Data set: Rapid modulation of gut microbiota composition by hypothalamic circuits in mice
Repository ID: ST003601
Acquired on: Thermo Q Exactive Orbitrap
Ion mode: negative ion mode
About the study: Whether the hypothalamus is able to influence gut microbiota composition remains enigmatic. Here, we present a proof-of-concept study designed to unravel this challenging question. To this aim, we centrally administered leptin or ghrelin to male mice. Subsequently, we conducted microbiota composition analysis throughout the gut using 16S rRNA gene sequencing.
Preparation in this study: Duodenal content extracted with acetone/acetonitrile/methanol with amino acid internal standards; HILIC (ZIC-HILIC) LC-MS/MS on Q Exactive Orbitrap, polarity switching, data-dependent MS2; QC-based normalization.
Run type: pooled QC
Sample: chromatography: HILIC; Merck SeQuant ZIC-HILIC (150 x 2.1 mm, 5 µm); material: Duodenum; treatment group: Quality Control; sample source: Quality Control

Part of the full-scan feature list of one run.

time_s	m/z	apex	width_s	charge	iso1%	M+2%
670	301.1516	1.6e5	16	-	-	-
670	103.0410	1.3e5	121	-	-	-
670	233.9303	9.2e4	22	-	-	-
670	142.9997	7.8e4	19	-	-	-
670	159.0674	5.9e4	22	-	-	-
670	210.0778	4.1e4	38	-	-	-
673	302.1357	7.1e5	13	-	-	-
673	156.0676	5.8e4	28	-	-	-
673	469.2422	5.5e4	16	-	-	-
673	295.2279	5.3e4	28	-	-	-
673	180.0168	4.1e4	19	-	-	-
673	139.0525	3.7e4	19	-	-	-
677	166.0399	5.3e5	9	-	-	-
677	201.1252	4.1e5	32	-	-	-
677	116.0367	3.4e5	19	-	-	-
677	214.0241	3.4e5	22	-	-	-
677	102.0207	3.2e5	13	-	-	-
677	158.0833	2.0e5	32	-	-	-
677	142.0520	2.0e5	86	-	-	-
677	144.0677	2.0e5	32	-	-	-
677	163.0412	1.4e5	25	-	-	-
677	213.1250	9.3e4	47	-	-	-
677	122.0260	9.3e4	38	-	-	-
677	227.1406	9.1e4	41	-	-	-
677	243.1714	9.0e4	44	-	-	-
677	190.0552	8.8e4	25	-	-	-
677	140.0365	8.6e4	19	-	-	-
677	103.0048	8.5e4	25	-	-	-
677	173.0829	7.7e4	22	-	-	-
677	181.0377	5.4e4	28	-	-	-
677	115.0414	4.1e4	16	-	-	-
677	185.0575	3.3e4	22	-	-	-
680	173.0940	3.0e5	19	-	-	-
680	346.1620	2.2e5	9	-	-	-
680	145.0630	7.4e4	95	-	-	-
683	156.9918	7.5e5	13	-	-	-
683	245.9842	4.5e5	9	-	-	-
683	230.1149	2.4e5	13	-	-	-
683	308.0988	1.6e5	19	-	-	-
683	66.0098	8.7e4	41	-	-	-
683	467.3014	5.2e4	25	-	-	-
683	181.0724	3.9e4	16	-	-	-
686	187.1096	6.3e5	22	-	-	-
686	389.1676	3.8e5	10	-	-	-
686	190.9293	2.0e5	19	-	-	-
686	287.1359	1.4e5	22	-	-	-
686	182.9974	1.1e5	54	-	-	-
689	178.9736	7.2e5	19	-	-	-
689	152.0608	6.6e5	13	-	-	-
689	91.0275	3.5e5	38	-	-	-
689	91.0134	1.6e5	32	-	-	-
692	643.9409	6.6e5	10	-	-	-
692	102.9579	6.0e5	26	-	-	-
692	113.0189	3.7e5	26	-	-	-
692	180.9824	3.0e5	22	-	-	-
692	246.9601	2.3e5	19	-	-	-
692	156.0290	1.8e5	22	-	-	-
692	92.0107	1.1e5	35	-	-	-
692	112.9709	7.2e4	13	-	-	-
696	418.0281	7.1e5	10	-	-	-
696	532.0199	5.8e5	10	-	-	-
696	690.8809	4.8e5	13	1	14	-
696	157.0129	4.8e5	29	-	-	-
696	622.8924	4.1e5	13	-	-	-
696	860.8507	3.7e5	16	-	-	-
696	127.0026	3.1e5	22	-	-	-
696	330.9635	2.4e5	16	-	-	-
696	238.9321	2.0e5	22	-	-	-
696	398.9510	1.9e5	13	-	-	-
696	91.0262	1.7e5	19	-	-	-
696	62.2413	1.6e5	16	-	-	-
696	306.9191	1.5e5	22	-	-	-
696	84.9912	1.4e5	26	-	-	-
696	534.9249	1.3e5	13	-	-	-
696	194.9894	1.2e5	22	-	-	-
696	374.9068	1.2e5	19	-	-	-
696	224.9998	1.0e5	26	-	-	-
696	90.9878	8.1e4	239	-	-	-
696	197.9639	6.0e4	29	-	-	-
696	67.9875	5.1e4	19	-	-	-
699	346.0561	9.1e5	16	1	9	-
699	414.0433	6.6e5	13	-	-	-
699	112.9935	3.6e5	22	-	-	-
699	482.0306	2.9e5	13	-	-	-
699	758.8689	2.6e5	13	-	-	-
699	248.9715	2.5e5	19	-	-	-
699	104.9551	2.1e5	22	-	-	-
699	91.9909	1.7e5	13	-	-	-
699	602.9132	1.4e5	13	-	-	-
699	248.9777	1.3e5	13	-	-	-
699	793.8643	9.7e4	13	-	-	-
699	181.0387	9.0e4	23	-	-	-
699	725.3747	8.9e4	13	-	-	-
699	240.9289	8.5e4	19	-	-	-
699	265.9502	6.8e4	26	-	-	-
699	65.4350	5.5e4	13	-	-	-
702	455.1017	9.4e5	13	-	-	-
702	112.9903	9.4e5	22	-	-	-
702	112.9923	5.6e5	22	-	-	-
702	112.9541	3.3e5	16	-	-	-
